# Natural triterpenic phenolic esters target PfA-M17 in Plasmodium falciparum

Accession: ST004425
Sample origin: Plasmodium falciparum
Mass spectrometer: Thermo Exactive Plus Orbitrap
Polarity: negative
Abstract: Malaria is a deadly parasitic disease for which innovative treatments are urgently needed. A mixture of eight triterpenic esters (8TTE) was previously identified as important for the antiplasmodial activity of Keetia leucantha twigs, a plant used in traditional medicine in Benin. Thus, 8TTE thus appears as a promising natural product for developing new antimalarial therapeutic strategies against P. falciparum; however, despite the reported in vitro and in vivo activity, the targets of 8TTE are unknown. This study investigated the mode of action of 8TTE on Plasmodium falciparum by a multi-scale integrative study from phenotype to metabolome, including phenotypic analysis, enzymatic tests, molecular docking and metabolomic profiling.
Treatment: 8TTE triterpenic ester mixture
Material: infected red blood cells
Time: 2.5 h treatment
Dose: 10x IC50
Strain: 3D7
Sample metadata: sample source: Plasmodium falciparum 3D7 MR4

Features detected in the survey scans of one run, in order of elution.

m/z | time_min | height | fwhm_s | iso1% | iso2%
270.207 | 17.73 | 1.6e6 | 9 | 17 | -
308.126 | 17.75 | 4.3e6 | 6 | 14 | 33
332.170 | 17.75 | 1.8e6 | 6 | 16 | -
432.259 | 17.75 | 9.5e5 | 6 | 23 | -
324.180 | 17.75 | 7.0e5 | 7 | 16 | -
446.238 | 17.75 | 5.8e5 | 7 | 19 | -
485.285 | 17.75 | 5.8e5 | 7 | 25 | -
385.306 | 17.76 | 2.0e6 | 10 | 24 | -
515.296 | 17.76 | 1.2e6 | 5 | 26 | -
502.348 | 17.76 | 1.2e6 | 5 | 25 | -
264.160 | 17.76 | 1.1e6 | 7 | 16 | -
271.154 | 17.76 | 8.2e5 | 10 | 20 | -
460.254 | 17.76 | 5.1e5 | 4 | 25 | -
458.359 | 17.76 | 4.3e5 | 6 | 29 | -
268.155 | 17.80 | 9.3e5 | 6 | 14 | -
526.384 | 17.81 | 1.4e6 | 9 | 31 | -
282.207 | 17.81 | 1.3e6 | 7 | 17 | -
299.233 | 17.81 | 9.0e5 | 15 | 21 | -
387.285 | 17.81 | 6.7e5 | 10 | 21 | -
399.321 | 17.82 | 1.5e6 | 16 | 24 | -
339.300 | 17.82 | 4.5e5 | 15 | 25 | -
335.210 | 17.83 | 9.4e5 | 9 | 15 | 30
343.259 | 17.84 | 2.3e6 | 14 | 19 | -
351.264 | 17.84 | 1.8e6 | 6 | 22 | -
282.243 | 17.85 | 1.1e6 | 6 | 18 | -
427.316 | 17.86 | 1.5e6 | 6 | 26 | -
344.243 | 17.86 | 5.6e5 | 8 | 21 | -
453.368 | 17.86 | 4.8e5 | 8 | 29 | -
411.321 | 17.86 | 4.3e5 | 6 | 27 | -
573.410 | 17.87 | 1.8e6 | 6 | 33 | 7
360.238 | 17.87 | 1.3e6 | 5 | 18 | -
270.134 | 17.87 | 9.7e5 | 5 | 14 | -
320.206 | 17.87 | 4.5e5 | 9 | - | -
600.494 | 17.88 | 2.0e6 | 5 | 33 | 6
533.415 | 17.88 | 1.7e6 | 5 | 28 | -
353.280 | 17.88 | 1.7e6 | 7 | 21 | -
260.149 | 17.88 | 1.3e6 | 6 | 12 | -
547.431 | 17.88 | 9.4e5 | 5 | 28 | -
406.277 | 17.88 | 7.7e5 | 5 | 16 | 52
581.451 | 17.88 | 5.2e5 | 7 | 29 | -
640.561 | 17.88 | 5.1e5 | 5 | 38 | -
545.415 | 17.88 | 4.6e5 | 6 | 35 | -
459.379 | 17.88 | 4.6e5 | 7 | 29 | -
601.514 | 17.89 | 9.1e5 | 4 | 38 | -
362.271 | 17.89 | 5.6e5 | 5 | - | -
384.238 | 17.90 | 8.6e5 | 5 | 21 | -
529.420 | 17.91 | 1.5e6 | 13 | 34 | -
599.462 | 17.91 | 9.7e5 | 4 | 36 | -
509.430 | 17.91 | 6.3e5 | 4 | 29 | 17
517.420 | 17.92 | 4.3e6 | 6 | 33 | 5
557.415 | 17.92 | 2.5e6 | 5 | 31 | 6
585.519 | 17.92 | 1.7e6 | 4 | 35 | -
289.164 | 17.92 | 1.3e6 | 7 | 15 | -
301.212 | 17.92 | 9.2e5 | 15 | 19 | -
526.457 | 17.92 | 9.0e5 | 6 | 34 | -
460.363 | 17.92 | 6.0e5 | 8 | 30 | -
483.306 | 17.92 | 5.1e5 | 7 | 32 | -
571.358 | 17.92 | 4.3e5 | 6 | 33 | -
511.410 | 17.93 | 2.0e6 | 6 | 30 | -
514.409 | 17.93 | 1.8e6 | 6 | 29 | -
531.436 | 17.93 | 1.6e6 | 8 | 31 | -
597.410 | 17.93 | 9.4e5 | 4 | 36 | -
543.399 | 17.93 | 7.2e5 | 6 | 31 | -
568.503 | 17.93 | 6.5e5 | 6 | 27 | -
458.347 | 17.93 | 5.9e5 | 8 | 28 | -
443.384 | 17.94 | 2.7e6 | 8 | 26 | -
584.498 | 17.94 | 2.4e6 | 8 | 36 | 8
390.283 | 17.94 | 1.6e6 | 7 | 16 | -
389.286 | 17.94 | 8.6e5 | 7 | 17 | 30
344.206 | 17.94 | 8.0e5 | 8 | 18 | -
499.410 | 17.94 | 6.6e5 | 11 | 27 | -
320.235 | 17.94 | 6.2e5 | 6 | - | -
583.467 | 17.94 | 6.1e5 | 7 | 35 | -
482.203 | 17.94 | 4.6e5 | 7 | - | -
541.347 | 17.94 | 2.5e6 | 6 | 30 | -
285.257 | 17.94 | 1.2e6 | 5 | - | -
591.506 | 17.94 | 7.3e5 | 5 | 38 | -
555.435 | 17.94 | 6.7e5 | 6 | 38 | -
527.404 | 17.95 | 3.4e6 | 6 | 33 | 5
258.170 | 17.95 | 2.9e6 | 7 | 13 | -
289.211 | 17.95 | 2.0e6 | 7 | 14 | -
514.457 | 17.95 | 1.9e6 | 5 | 26 | -
653.556 | 17.95 | 1.1e6 | 5 | 44 | -
344.279 | 17.95 | 9.3e5 | 6 | - | -
528.436 | 17.95 | 8.4e5 | 5 | 26 | -
326.232 | 17.95 | 5.2e5 | 8 | - | -
285.252 | 17.95 | 4.9e5 | 6 | - | -
304.175 | 17.95 | 4.8e5 | 10 | - | -
542.451 | 17.96 | 2.5e6 | 6 | 33 | 5
255.123 | 17.96 | 1.8e6 | 5 | 18 | -
543.436 | 17.96 | 1.7e6 | 6 | 37 | -
366.261 | 17.96 | 1.2e6 | 8 | 23 | -
542.379 | 17.96 | 8.6e5 | 8 | 28 | -
541.384 | 17.96 | 8.3e5 | 4 | - | -
499.446 | 17.96 | 5.0e5 | 10 | 37 | -
252.196 | 17.96 | 4.8e5 | 6 | - | -
428.311 | 17.97 | 4.5e6 | 7 | 21 | 3
527.441 | 17.97 | 4.2e6 | 4 | 27 | -
497.431 | 17.97 | 3.3e6 | 10 | 34 | 5
485.285 | 17.97 | 2.9e6 | 6 | 26 | -
282.171 | 17.97 | 1.4e6 | 7 | 15 | -
383.290 | 17.97 | 9.9e5 | 10 | - | -
515.295 | 17.97 | 7.3e5 | 8 | 29 | -
500.332 | 17.97 | 5.6e5 | 6 | - | -
317.207 | 17.98 | 3.7e6 | 6 | 16 | -
553.457 | 17.98 | 2.5e6 | 6 | 34 | -
257.186 | 17.98 | 1.8e6 | 8 | 14 | -
508.410 | 17.98 | 1.2e6 | 7 | 32 | -
485.358 | 17.98 | 1.2e6 | 4 | 24 | -
501.316 | 17.98 | 6.6e5 | 6 | 28 | -
492.415 | 17.98 | 6.4e5 | 6 | 26 | -
489.316 | 17.98 | 5.8e5 | 8 | 29 | -
345.238 | 17.98 | 4.6e5 | 21 | - | -
487.301 | 17.98 | 4.5e5 | 8 | - | -
466.327 | 18.00 | 1.1e6 | 5 | 24 | -
318.191 | 18.00 | 8.8e5 | 7 | 22 | -
353.047 | 18.00 | 4.4e5 | 5 | - | -
466.290 | 18.01 | 4.3e6 | 6 | 27 | 4
268.191 | 18.01 | 4.3e6 | 6 | 15 | -
471.342 | 18.01 | 3.1e6 | 4 | 25 | -
328.212 | 18.01 | 2.8e6 | 6 | 18 | -
511.337 | 18.01 | 1.8e6 | 5 | 30 | -
369.274 | 18.01 | 6.4e5 | 7 | - | -
511.373 | 18.01 | 6.2e5 | 5 | 34 | -
411.321 | 18.01 | 4.6e5 | 8 | - | -
471.306 | 18.02 | 3.7e6 | 4 | 24 | 4
356.243 | 18.02 | 9.5e5 | 6 | 22 | -
447.296 | 18.02 | 5.8e5 | 4 | 22 | -
457.327 | 18.03 | 2.9e6 | 4 | 27 | -
264.136 | 18.03 | 1.1e6 | 6 | 14 | 34
312.180 | 18.04 | 4.2e6 | 6 | 17 | -
316.211 | 18.04 | 3.6e6 | 6 | 19 | -
565.456 | 18.04 | 2.5e6 | 5 | 35 | 6
452.312 | 18.04 | 7.2e5 | 4 | - | -
316.168 | 18.05 | 4.9e5 | 5 | - | -
368.243 | 18.06 | 4.3e5 | 6 | - | -
301.176 | 18.07 | 4.9e5 | 6 | - | -
450.296 | 18.09 | 3.8e6 | 5 | 25 | 3
507.342 | 18.09 | 3.2e6 | 6 | 34 | 5
469.290 | 18.09 | 1.9e6 | 7 | 29 | -
526.384 | 18.09 | 1.7e6 | 8 | 29 | -
253.191 | 18.09 | 1.5e6 | 6 | 16 | -
439.317 | 18.09 | 1.3e6 | 6 | 26 | -
539.332 | 18.09 | 8.4e5 | 7 | 33 | -
636.493 | 18.09 | 4.4e5 | 7 | 37 | -
525.353 | 18.10 | 2.4e6 | 7 | - | -
459.306 | 18.10 | 7.3e5 | 9 | 24 | -
465.295 | 18.10 | 6.7e5 | 4 | 27 | -
483.306 | 18.10 | 6.3e5 | 17 | 30 | -
522.353 | 18.10 | 5.4e5 | 16 | 36 | -
585.410 | 18.10 | 5.1e5 | 4 | 37 | -
331.172 | 18.10 | 5.1e5 | 8 | - | -
500.304 | 18.10 | 5.0e5 | 8 | - | -
441.296 | 18.11 | 4.6e5 | 28 | - | -
540.363 | 18.12 | 1.7e6 | 7 | 30 | -
308.147 | 18.12 | 1.2e6 | 7 | 16 | -
262.120 | 18.12 | 1.0e6 | 7 | 11 | 36
480.342 | 18.12 | 7.9e5 | 5 | 30 | -
284.150 | 18.12 | 7.1e5 | 6 | - | -
400.233 | 18.12 | 5.8e5 | 11 | 25 | -
497.322 | 18.12 | 5.2e5 | 9 | 30 | -
472.290 | 18.12 | 4.7e5 | 5 | 32 | -
467.311 | 18.13 | 3.8e6 | 11 | 31 | -
475.277 | 18.13 | 3.5e6 | 6 | 24 | 3
300.180 | 18.13 | 2.3e6 | 7 | 16 | -
499.301 | 18.13 | 1.7e6 | 9 | - | -
287.196 | 18.13 | 1.6e6 | 6 | 17 | -
284.252 | 18.13 | 1.2e6 | 6 | 19 | -
399.358 | 18.13 | 1.2e6 | 8 | - | -
284.267 | 18.13 | 1.0e6 | 7 | 19 | -
261.170 | 18.13 | 7.8e5 | 7 | 17 | -
526.356 | 18.13 | 7.4e5 | 7 | - | -
556.358 | 18.13 | 5.6e5 | 8 | 33 | -
413.354 | 18.13 | 5.5e5 | 6 | - | -
580.431 | 18.13 | 5.0e5 | 8 | 34 | -
511.410 | 18.14 | 3.7e6 | 7 | 34 | 4
473.321 | 18.14 | 2.6e6 | 14 | 29 | 5
523.337 | 18.14 | 2.1e6 | 6 | 30 | -
332.169 | 18.14 | 1.3e6 | 8 | 10 | -
424.090 | 18.14 | 1.1e6 | 8 | 15 | -
284.265 | 18.14 | 7.6e5 | 8 | 22 | -
513.353 | 18.14 | 7.5e5 | 21 | 29 | -
454.325 | 18.14 | 7.1e5 | 7 | 27 | -
454.282 | 18.14 | 4.3e5 | 5 | - | -
434.301 | 18.15 | 2.3e6 | 6 | 27 | -
443.312 | 18.15 | 1.5e6 | 5 | 31 | -
310.165 | 18.15 | 1.1e6 | 6 | 17 | -
256.227 | 18.15 | 7.1e5 | 6 | 16 | -
343.223 | 18.15 | 4.9e5 | 17 | - | -
553.348 | 18.15 | 4.8e5 | 5 | 39 | -
284.293 | 18.15 | 4.4e5 | 3 | - | -
471.306 | 18.16 | 3.0e6 | 6 | - | -
484.337 | 18.16 | 1.7e6 | 7 | 30 | -
529.348 | 18.17 | 3.7e6 | 6 | 30 | 5
470.322 | 18.17 | 1.3e6 | 9 | 29 | -
524.369 | 18.17 | 5.7e5 | 29 | - | -
317.207 | 18.18 | 2.6e6 | 7 | 19 | -
362.217 | 18.18 | 6.7e5 | 6 | - | -
346.186 | 18.18 | 4.4e5 | 6 | - | -
282.243 | 18.19 | 1.1e6 | 6 | 17 | -
538.384 | 18.20 | 5.0e5 | 9 | 34 | -
509.431 | 18.20 | 4.4e5 | 5 | 29 | -
284.186 | 18.21 | 2.5e6 | 11 | 16 | -
303.191 | 18.21 | 9.9e5 | 7 | 14 | -
255.171 | 18.22 | 1.7e6 | 7 | 14 | -
495.342 | 18.22 | 1.6e6 | 14 | 29 | -
274.165 | 18.22 | 1.2e6 | 17 | 16 | -
555.327 | 18.23 | 9.2e5 | 3 | 30 | -
483.342 | 18.24 | 1.8e6 | 4 | 27 | -
499.447 | 18.24 | 1.1e6 | 6 | 32 | -
481.327 | 18.24 | 1.1e6 | 5 | 30 | -
385.306 | 18.24 | 8.9e5 | 10 | - | -
527.441 | 18.24 | 8.0e5 | 7 | - | -
525.426 | 18.24 | 6.4e5 | 6 | 25 | -
537.353 | 18.24 | 5.0e5 | 17 | 28 | -
302.232 | 18.24 | 4.7e5 | 6 | - | -
441.332 | 18.24 | 3.2e6 | 6 | 27 | -
455.348 | 18.24 | 1.7e6 | 4 | 24 | -
593.379 | 18.24 | 9.6e5 | 4 | 33 | -
487.337 | 18.24 | 6.8e5 | 6 | 26 | -
381.275 | 18.24 | 6.1e5 | 10 | 25 | -
539.369 | 18.24 | 5.9e5 | 5 | - | -
540.400 | 18.24 | 4.4e5 | 6 | 32 | -
482.358 | 18.25 | 4.8e5 | 13 | 32 | -
304.175 | 18.26 | 3.7e6 | 6 | 15 | 5
451.317 | 18.26 | 2.2e6 | 4 | 26 | -
356.279 | 18.26 | 7.3e5 | 5 | 24 | -
252.196 | 18.26 | 4.6e5 | 6 | - | -
250.157 | 18.26 | 4.3e5 | 4 | - | -
384.274 | 18.26 | 4.3e5 | 4 | - | -
301.212 | 18.27 | 1.4e6 | 19 | - | -
468.343 | 18.27 | 1.2e6 | 8 | 29 | -
328.285 | 18.27 | 9.8e5 | 6 | 22 | -
497.358 | 18.27 | 9.7e5 | 23 | 31 | -
412.269 | 18.27 | 8.5e5 | 4 | 21 | -
367.295 | 18.27 | 7.8e5 | 6 | 24 | -
283.154 | 18.27 | 7.4e5 | 10 | - | -
529.420 | 18.27 | 5.7e5 | 8 | 30 | -
352.248 | 18.28 | 4.6e6 | 4 | 21 | -
326.196 | 18.28 | 1.7e6 | 11 | - | -
453.441 | 18.28 | 1.5e6 | 5 | 27 | -
397.306 | 18.28 | 1.4e6 | 10 | 24 | -
286.238 | 18.28 | 1.2e6 | 7 | 19 | -
482.322 | 18.28 | 5.6e5 | 4 | - | -
340.248 | 18.28 | 5.4e5 | 4 | - | -
468.179 | 18.28 | 5.1e5 | 4 | - | -
481.400 | 18.28 | 4.6e5 | 6 | - | -
298.237 | 18.28 | 4.3e5 | 5 | - | -
340.284 | 18.28 | 4.3e5 | 6 | - | -
355.259 | 18.28 | 4.3e5 | 6 | - | -
421.306 | 18.29 | 2.1e6 | 7 | 24 | -
284.150 | 18.29 | 1.2e6 | 7 | 15 | -
425.337 | 18.29 | 8.6e5 | 6 | 24 | -
512.369 | 18.29 | 5.0e5 | 12 | - | -
355.295 | 18.29 | 4.3e5 | 12 | - | -
481.363 | 18.30 | 1.1e6 | 5 | 28 | -
526.421 | 18.30 | 7.5e5 | 4 | 32 | -
354.264 | 18.30 | 6.0e5 | 12 | - | -
267.123 | 18.30 | 4.9e5 | 4 | - | -
468.306 | 18.31 | 3.0e6 | 4 | 24 | -
383.254 | 18.31 | 4.9e5 | 8 | - | -
277.131 | 18.31 | 4.9e5 | 5 | - | -
342.300 | 18.31 | 4.6e5 | 6 | - | -
286.201 | 18.32 | 3.7e6 | 8 | 16 | -
475.353 | 18.32 | 3.4e6 | 4 | 31 | 5
536.369 | 18.32 | 1.2e6 | 6 | 33 | -
260.149 | 18.32 | 1.1e6 | 9 | - | -
452.312 | 18.32 | 1.1e6 | 5 | 25 | -
506.358 | 18.32 | 1.0e6 | 4 | 30 | -
285.181 | 18.32 | 7.6e5 | 9 | - | -
493.363 | 18.32 | 5.6e5 | 5 | 28 | -
327.264 | 18.32 | 5.0e5 | 12 | - | -
437.301 | 18.33 | 4.3e6 | 9 | 29 | 4
293.186 | 18.33 | 7.0e5 | 5 | - | -
493.327 | 18.33 | 5.6e5 | 19 | 30 | -
345.194 | 18.33 | 4.6e5 | 5 | 37 | 36
251.176 | 18.34 | 2.2e6 | 6 | 16 | -
428.312 | 18.34 | 1.4e6 | 13 | - | -
326.213 | 18.34 | 5.4e5 | 5 | - | -
368.316 | 18.35 | 6.5e5 | 6 | 23 | -
411.322 | 18.35 | 6.3e5 | 8 | 25 | -
438.285 | 18.36 | 1.5e6 | 4 | 25 | -
299.197 | 18.36 | 5.2e5 | 13 | - | -
556.358 | 18.37 | 4.6e5 | 8 | 35 | -
491.348 | 18.37 | 4.5e5 | 8 | 35 | -
298.166 | 18.38 | 2.2e6 | 4 | 14 | -
296.222 | 18.38 | 1.3e6 | 5 | 18 | -
937.238 | 18.38 | 1.1e6 | 7 | 50 | 15
509.321 | 18.38 | 7.0e5 | 6 | 29 | -
365.243 | 18.38 | 6.7e5 | 6 | - | -
454.280 | 18.38 | 1.3e6 | 5 | 29 | -
468.115 | 18.38 | 9.2e5 | 8 | 55 | -
440.300 | 18.38 | 4.8e5 | 5 | - | -
523.337 | 18.39 | 2.2e6 | 4 | 27 | -
311.196 | 18.39 | 2.1e6 | 6 | 18 | -
456.295 | 18.39 | 1.4e6 | 6 | 29 | -
481.327 | 18.39 | 1.2e6 | 8 | 28 | -
526.337 | 18.39 | 9.6e5 | 4 | 24 | -
459.295 | 18.39 | 4.4e5 | 4 | - | -
528.352 | 18.40 | 3.5e6 | 4 | 29 | -
595.395 | 18.40 | 1.1e6 | 6 | 32 | -
612.420 | 18.41 | 4.6e5 | 7 | 33 | -
472.326 | 18.41 | 4.5e5 | 6 | - | -
525.353 | 18.42 | 4.4e6 | 6 | 32 | 4
266.139 | 18.42 | 1.8e6 | 5 | 15 | -
527.368 | 18.42 | 1.2e6 | 8 | 33 | -
541.384 | 18.43 | 1.2e6 | 9 | 23 | -
368.243 | 18.43 | 6.2e5 | 6 | - | -
567.399 | 18.43 | 5.2e5 | 6 | - | -
542.379 | 18.43 | 4.5e5 | 7 | - | -
334.178 | 18.44 | 1.1e6 | 7 | 17 | 34
457.400 | 18.44 | 1.0e6 | 7 | 31 | -
598.441 | 18.44 | 7.8e5 | 5 | 35 | -
269.194 | 18.44 | 7.4e5 | 8 | - | -
553.384 | 18.44 | 6.3e5 | 6 | 28 | -
359.290 | 18.45 | 4.8e5 | 12 | - | -
401.337 | 18.46 | 1.6e6 | 10 | 22 | -
368.298 | 18.46 | 4.8e5 | 7 | - | -
298.273 | 18.47 | 4.3e6 | 5 | 21 | -
469.327 | 18.47 | 2.6e6 | 8 | 27 | -
344.243 | 18.47 | 2.2e6 | 6 | 20 | -
557.379 | 18.47 | 8.2e5 | 5 | 31 | -
337.285 | 18.47 | 6.3e5 | 6 | - | -
601.405 | 18.47 | 5.2e5 | 6 | 31 | -
335.210 | 18.47 | 5.2e5 | 6 | - | -
360.291 | 18.47 | 4.7e5 | 6 | - | -
453.332 | 18.48 | 6.8e5 | 5 | 28 | -
294.243 | 18.48 | 6.2e5 | 8 | 20 | -
542.416 | 18.48 | 5.0e5 | 5 | - | -
527.441 | 18.48 | 4.3e5 | 6 | - | -
471.342 | 18.49 | 1.3e6 | 6 | 30 | -
545.379 | 18.49 | 1.1e6 | 6 | 33 | -
304.192 | 18.49 | 8.7e5 | 5 | - | -
485.358 | 18.49 | 7.1e5 | 5 | 30 | -
501.353 | 18.49 | 5.3e5 | 5 | - | -
401.301 | 18.49 | 4.5e5 | 5 | - | -
369.311 | 18.50 | 1.5e6 | 7 | 24 | -
526.420 | 18.50 | 8.7e5 | 4 | 28 | -
485.322 | 18.50 | 6.5e5 | 6 | 26 | -
319.215 | 18.51 | 6.0e5 | 6 | - | -
283.238 | 18.51 | 5.8e5 | 6 | - | -
356.207 | 18.52 | 3.5e6 | 6 | 21 | -
285.181 | 18.52 | 7.0e5 | 6 | - | -
297.170 | 18.52 | 4.7e5 | 6 | - | -
551.368 | 18.53 | 6.9e5 | 4 | 28 | -
511.373 | 18.53 | 2.4e6 | 5 | 27 | -
539.368 | 18.53 | 1.6e6 | 7 | 32 | -
581.415 | 18.53 | 1.5e6 | 6 | 30 | -
492.332 | 18.53 | 1.3e6 | 8 | 28 | -
583.467 | 18.53 | 7.9e5 | 6 | 34 | -
331.238 | 18.53 | 5.6e5 | 5 | 30 | -
573.406 | 18.54 | 3.6e6 | 4 | 35 | 6
567.472 | 18.54 | 2.3e6 | 6 | 37 | 6
510.389 | 18.54 | 1.9e6 | 7 | 32 | -
370.258 | 18.54 | 1.9e6 | 6 | 22 | -
424.306 | 18.54 | 7.2e5 | 5 | 28 | -
493.363 | 18.54 | 6.0e5 | 6 | 28 | -
253.167 | 18.54 | 5.6e5 | 5 | - | -
506.358 | 18.54 | 5.0e5 | 6 | 29 | -
498.342 | 18.54 | 5.0e5 | 4 | - | -
442.316 | 18.54 | 4.7e5 | 7 | - | -
510.342 | 18.54 | 4.7e5 | 9 | - | -
565.420 | 18.55 | 1.7e6 | 4 | 35 | -
572.409 | 18.55 | 9.6e5 | 5 | - | -
523.373 | 18.56 | 3.5e6 | 4 | 30 | -
318.183 | 18.56 | 3.3e6 | 6 | 17 | 32
469.363 | 18.56 | 9.9e5 | 14 | 25 | -
266.175 | 18.58 | 3.3e6 | 8 | 17 | -
629.268 | 18.58 | 1.6e6 | 6 | 67 | -
425.337 | 18.58 | 1.0e6 | 10 | 27 | -
345.274 | 18.58 | 8.1e5 | 9 | - | -
409.342 | 18.58 | 5.6e5 | 8 | 23 | -
284.149 | 18.61 | 2.0e6 | 6 | 14 | -
362.217 | 18.61 | 1.3e6 | 13 | 20 | -
269.186 | 18.61 | 1.3e6 | 6 | 17 | -
299.197 | 18.61 | 8.6e5 | 8 | - | -
567.436 | 18.61 | 6.8e5 | 8 | - | -
299.149 | 18.61 | 4.5e5 | 9 | - | -
312.217 | 18.62 | 3.1e6 | 11 | 19 | -
529.348 | 18.62 | 1.5e6 | 7 | 30 | -
338.173 | 18.62 | 6.0e5 | 7 | - | -
330.191 | 18.63 | 3.2e6 | 7 | 16 | -
294.206 | 18.63 | 1.3e6 | 5 | 18 | 15
526.337 | 18.63 | 4.7e5 | 4 | - | -
329.243 | 18.64 | 4.2e6 | 7 | 17 | -
267.159 | 18.64 | 1.3e6 | 8 | 17 | -
382.306 | 18.64 | 1.1e6 | 5 | - | -
292.155 | 18.64 | 5.4e5 | 6 | - | -
522.353 | 18.64 | 5.2e5 | 11 | - | -
395.290 | 18.65 | 3.3e6 | 7 | 24 | -
346.239 | 18.65 | 1.9e6 | 4 | 21 | -
328.175 | 18.65 | 1.6e6 | 10 | 19 | -
497.431 | 18.65 | 1.5e6 | 4 | 34 | -
291.170 | 18.65 | 1.2e6 | 4 | - | -
497.395 | 18.65 | 1.2e6 | 3 | 32 | -
413.301 | 18.65 | 1.0e6 | 6 | 25 | -
264.160 | 18.65 | 9.6e5 | 6 | - | -
305.186 | 18.65 | 8.9e5 | 7 | - | -
439.316 | 18.65 | 7.8e5 | 6 | 28 | -
513.389 | 18.65 | 5.3e5 | 6 | 29 | -
